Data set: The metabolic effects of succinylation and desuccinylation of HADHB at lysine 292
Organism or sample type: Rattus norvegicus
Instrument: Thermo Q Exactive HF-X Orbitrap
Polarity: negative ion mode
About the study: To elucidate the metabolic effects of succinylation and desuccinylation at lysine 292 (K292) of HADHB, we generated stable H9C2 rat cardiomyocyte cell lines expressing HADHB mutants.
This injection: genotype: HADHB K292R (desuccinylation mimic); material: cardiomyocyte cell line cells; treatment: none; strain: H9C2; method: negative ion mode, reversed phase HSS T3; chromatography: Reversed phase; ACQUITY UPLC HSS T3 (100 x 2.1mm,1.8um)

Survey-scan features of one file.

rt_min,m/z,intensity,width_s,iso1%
1.27,208.9827,1.5e6,7,-
1.27,137.0345,1.1e6,25,-
1.27,153.8676,1.0e6,7,-
1.27,199.8043,8.4e5,17,-
1.27,112.0391,8.4e5,67,-
1.29,146.9822,1.6e6,10,-
1.29,195.8101,1.2e6,21,-
1.29,315.0034,1.1e6,5,-
1.29,439.0242,7.8e5,8,-
1.29,108.0443,7.5e5,54,-
1.29,280.0600,7.3e5,3,-
1.29,154.0612,4.4e5,9,-
1.30,305.5692,1.1e6,5,-
1.30,98.9631,7.2e5,30,-
1.31,289.0086,4.4e6,13,-
1.31,579.0243,1.7e6,14,-
1.31,238.0250,1.4e6,3,-
1.31,308.9755,6.2e5,15,-
1.31,141.0910,4.6e5,6,-
1.32,279.0387,4.5e6,4,-
1.32,282.0833,3.9e6,10,-
1.32,246.0165,3.2e6,5,-
1.32,218.1029,2.1e6,14,-
1.32,281.0359,1.8e6,3,-
1.32,96.9808,9.7e5,10,-
1.32,110.8979,7.0e5,10,-
1.32,362.1023,7.0e5,5,-
1.32,401.0159,6.8e5,3,-
1.32,321.1223,6.4e5,4,-
1.32,188.0548,6.0e5,4,-
1.32,170.8323,5.5e5,5,-
1.32,126.0297,4.8e5,10,-
1.32,126.0188,4.7e5,5,-
1.34,161.0444,4.6e6,301,-
1.34,643.1139,3.8e6,5,30
1.34,212.0896,2.8e6,10,-
1.34,321.0544,2.1e6,5,-
1.34,665.1012,9.7e5,3,-
1.34,308.0059,5.9e5,5,-
1.35,75.0078,2.1e6,51,-
1.35,102.0186,1.3e6,58,-
1.35,85.0032,1.3e6,10,-
1.35,86.0236,1.2e6,19,-
1.35,412.7844,5.7e5,5,-
1.35,92.0105,5.5e5,7,-
1.36,250.0477,3.2e6,13,-
1.36,407.9630,6.7e5,4,-
1.36,174.0224,6.4e5,5,-
1.36,183.0044,5.6e5,10,-
1.36,312.8614,5.0e5,7,-
1.36,109.0285,4.9e5,6,-
1.36,199.0968,4.5e5,8,-
1.37,103.0389,4.1e6,18,-
1.37,224.1078,2.3e6,7,-
1.37,450.2350,1.4e6,5,-
1.37,162.1075,8.0e5,5,-
1.37,118.0286,7.1e5,7,-
1.37,110.0351,5.1e5,4,-
1.39,219.1334,3.2e6,13,-
1.39,219.0768,9.7e5,6,-
1.39,216.8801,4.8e5,7,-
1.40,209.0598,9.5e5,12,-
1.40,370.0068,7.6e5,7,-
1.40,156.9148,7.1e5,28,-
1.40,94.0288,5.6e5,56,-
1.40,122.0316,5.2e5,9,-
1.41,142.0501,1.2e6,61,-
1.41,474.7841,7.5e5,8,-
1.41,119.0382,7.0e5,7,-
1.41,625.9482,6.6e5,11,-
1.41,192.0328,6.6e5,15,-
1.41,392.1199,5.9e5,9,-
1.41,96.9861,5.9e5,15,-
1.41,238.9000,5.8e5,21,-
1.41,144.9908,4.7e5,8,-
1.41,155.8647,4.5e5,4,-
1.42,234.8689,1.4e6,20,-
1.42,236.8658,8.6e5,24,-
1.42,283.0682,6.8e5,4,-
1.42,157.0607,6.2e5,16,-
1.42,139.0390,5.3e5,8,-
1.44,260.9761,2.6e6,23,-
1.44,156.0658,6.6e5,104,-
1.44,160.8917,5.1e5,8,-
1.44,213.1853,4.6e5,3,-
1.44,521.9784,4.4e5,5,-
1.44,260.9100,4.0e5,17,-
1.45,118.9683,3.4e6,57,-
1.45,258.9134,1.3e6,20,-
1.45,208.1135,5.2e5,22,-
1.46,298.9306,1.6e6,19,-
1.46,340.9155,6.3e5,13,-
1.46,423.0943,5.9e5,8,-
1.46,148.9795,5.5e5,5,-
1.47,203.0489,5.2e6,9,11
1.47,236.9308,2.1e6,15,-
1.47,301.0262,1.0e6,6,-
1.47,485.0921,1.0e6,7,-
1.47,238.9282,6.5e5,18,-
1.47,160.0428,4.6e5,7,-
